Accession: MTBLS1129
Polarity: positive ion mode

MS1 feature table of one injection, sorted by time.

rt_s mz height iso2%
122 445.275 5.4e3 -
122 223.439 4.8e3 -
122 326.145 4.5e3 -
122 334.648 2.1e4 -
122 517.261 1.1e4 -
122 353.192 3.7e3 -
122 306.674 3.5e3 -
122 201.124 7.6e3 -
122 348.101 5.8e3 -
123 139.018 9.1e3 -
123 187.097 7.1e3 -
123 472.238 4.1e3 -
123 118.122 6.7e3 -
124 311.123 1.1e4 -
124 257.975 6.7e3 -
124 112.006 3.3e3 -
124 295.130 9.7e3 -
124 185.022 7.7e3 -
124 154.990 6.2e3 -
124 358.695 4.9e3 -
124 370.212 4.8e3 27
124 218.974 4.5e3 -
124 70.013 5.4e3 -
124 202.013 5.0e3 -
125 434.235 3.6e3 -
125 309.678 3.2e3 -
125 255.942 1.1e4 -
126 403.715 1.7e4 -
126 353.153 1.1e4 -
126 598.274 7.6e3 -
126 529.225 4.9e3 -
126 422.688 4.2e3 -
126 411.835 3.5e3 -
126 440.212 3.2e3 -
126 347.860 1.5e4 -
126 348.200 7.6e3 -
126 521.288 6.5e3 -
126 364.680 3.3e3 -
127 283.651 1.7e4 -
127 344.603 1.1e4 -
127 302.623 6.9e3 -
127 495.256 5.3e3 -
127 181.072 5.2e3 -
127 566.295 5.1e3 -
127 117.037 4.5e3 -
127 438.234 3.7e3 -
127 220.117 1.5e4 -
127 195.122 1.4e4 -
127 233.077 9.1e3 -
127 219.111 6.1e3 -
127 217.369 5.1e3 -
127 242.100 4.3e3 -
127 416.284 3.4e3 -
127 306.510 8.8e3 -
127 459.266 4.1e3 -
127 128.951 1.4e4 -
127 257.975 6.0e3 -
127 241.979 3.2e3 -
128 367.703 4.1e3 -
128 453.558 5.6e3 -
128 368.857 3.4e3 -
128 335.917 3.3e3 -
128 384.115 5.5e3 -
128 334.112 3.1e3 -
129 315.719 4.1e3 -
129 258.127 3.6e3 -
129 347.851 2.0e4 -
129 390.210 1.4e4 -
129 521.270 1.1e4 -
129 247.128 9.0e3 -
129 325.665 6.4e3 -
129 204.133 5.7e3 -
129 231.630 5.0e3 -
129 344.685 4.4e3 -
129 201.124 3.9e3 -
129 406.199 3.2e3 -
129 461.247 1.0e4 -
129 220.023 3.2e3 -
130 329.185 4.4e3 -
130 147.035 3.7e3 -
130 239.966 5.8e3 -
130 651.803 3.9e3 -
130 642.310 1.5e4 -
130 514.249 1.2e4 -
130 642.061 1.0e4 -
130 513.849 1.0e4 -
130 431.187 6.9e3 -
130 642.809 5.8e3 -
130 843.091 5.5e3 -
130 514.452 5.2e3 -
130 388.219 3.7e3 -
130 331.691 3.6e3 -
130 638.314 3.4e3 -
130 651.545 3.4e3 -
130 187.055 3.4e3 -
130 521.637 3.3e3 -
131 633.324 2.0e4 -
131 507.063 1.4e4 -
131 514.052 1.4e4 -
131 390.539 3.9e3 -
131 419.218 3.9e3 -
131 243.133 3.8e3 -
131 544.033 3.5e3 -
131 272.173 1.9e4 -
131 422.552 1.3e4 -
131 528.242 1.0e4 -
131 547.214 7.5e3 -
131 257.979 6.0e3 -
131 442.275 5.2e3 -
131 550.218 4.9e3 -
131 365.481 4.5e3 -
131 539.225 4.4e3 -
131 318.166 3.8e3 -
131 651.791 3.7e3 -
131 460.921 9.7e3 -
131 346.195 9.1e3 -
131 497.210 5.9e3 -
131 302.865 4.3e3 -
132 345.941 1.1e4 -
132 284.168 7.8e3 -
132 218.151 6.8e3 -
132 394.217 4.9e3 -
132 207.109 1.7e4 -
132 384.557 7.4e3 -
132 201.043 5.4e3 -
132 331.505 7.8e3 -
132 496.755 3.5e3 -
132 255.945 1.2e4 -
132 279.092 6.8e3 -
132 457.238 3.2e3 -
133 364.718 8.7e3 -
133 154.990 5.9e3 -
133 200.603 3.9e3 -
133 354.192 3.7e3 -
133 233.159 1.4e4 -
133 402.185 1.3e4 -
133 386.702 1.0e4 -
133 334.159 5.1e3 -
133 253.128 3.7e3 -
133 403.900 3.4e3 -
133 302.926 3.1e3 -
133 446.258 1.0e4 -
133 593.326 1.0e4 -
133 316.143 8.0e3 -
133 417.244 7.8e3 -
133 524.758 5.0e3 -
133 514.215 4.1e3 -
133 528.765 3.6e3 -
133 557.726 3.6e3 -
133 195.061 3.5e3 -
134 373.199 1.2e4 -
134 403.160 1.2e4 -
134 392.170 9.5e3 -
134 395.673 5.8e3 -
134 254.135 5.6e3 -
134 422.030 5.2e3 -
134 527.285 4.3e3 -
134 325.642 3.8e3 -
134 452.145 3.7e3 -
134 375.178 3.5e3 -
134 411.143 3.4e3 -
134 185.163 1.4e4 -
134 300.122 1.3e4 -
134 388.152 1.3e4 -
134 334.648 1.2e4 -
134 449.680 9.0e3 -
134 767.358 8.5e3 -
134 751.392 7.2e3 -
134 377.196 5.3e3 -
134 269.109 4.9e3 -
134 421.831 4.8e3 -
134 517.494 4.6e3 -
134 600.799 1.4e4 -
134 600.549 1.1e4 -
134 472.763 4.3e3 -
134 404.733 3.5e3 -
134 375.674 3.3e3 -
134 492.157 3.2e3 -
134 512.257 3.2e3 -
135 607.758 6.8e3 -
135 313.180 3.9e3 -
135 714.273 3.5e3 -
135 481.043 3.2e3 -
135 480.641 3.1e3 -
135 661.237 1.2e4 -
135 618.750 9.8e3 -
135 664.248 9.2e3 -
135 236.073 6.0e3 -
135 613.769 4.4e3 -
135 424.697 3.3e3 -
135 285.618 1.4e4 -
135 405.514 8.7e3 -
135 599.775 7.0e3 -
135 525.269 5.9e3 -
135 466.216 4.1e3 -
135 703.732 3.7e3 -
136 390.213 2.1e4 -
136 532.287 1.9e4 -
136 285.622 1.7e4 -
136 461.250 1.1e4 -
